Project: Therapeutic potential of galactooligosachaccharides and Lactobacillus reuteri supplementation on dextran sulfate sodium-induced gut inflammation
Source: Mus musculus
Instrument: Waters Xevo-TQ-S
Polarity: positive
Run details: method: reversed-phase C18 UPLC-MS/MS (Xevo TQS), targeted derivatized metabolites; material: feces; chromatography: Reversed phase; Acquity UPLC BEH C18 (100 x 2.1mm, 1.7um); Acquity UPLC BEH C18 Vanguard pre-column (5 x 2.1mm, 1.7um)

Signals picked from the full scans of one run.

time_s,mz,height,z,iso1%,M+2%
363,300.100,1.6e5,-,-,-
364,263.090,1.1e4,-,-,-
369,341.010,6.3e3,-,-,-
370,395.200,1.4e4,-,-,-
370,297.100,6.3e4,-,-,-
370,415.100,3.9e3,-,-,-
371,300.100,1.4e4,-,-,-
373,331.110,8.2e4,-,-,-
374,263.090,4.7e6,-,-,-
375,403.100,3.1e7,-,-,-
376,395.200,1.9e4,-,-,-
377,297.100,1.6e4,-,-,-
382,297.100,1.0e4,-,-,-
382,341.010,2.7e6,-,-,-
383,331.110,2.0e4,-,-,-
384,395.200,1.2e4,-,-,-
388,300.100,2.5e4,-,-,-
390,263.090,3.5e4,-,-,-
393,297.100,4.0e4,-,-,-
395,331.110,2.7e4,-,-,-
398,395.200,6.8e3,-,-,-
400,341.010,5.7e3,-,-,-
400,331.110,1.3e4,-,-,-
401,297.100,1.1e4,-,-,-
402,395.200,2.2e4,-,-,-
404,403.100,3.7e5,-,-,-
405,263.090,1.9e4,-,-,-
407,297.100,1.8e4,-,-,-
410,341.010,2.0e3,-,-,-
411,331.110,1.6e4,-,-,-
415,341.010,5.0e3,-,-,-
416,300.100,1.1e4,-,-,-
417,331.110,1.7e4,-,-,-
418,415.100,2.6e3,-,-,-
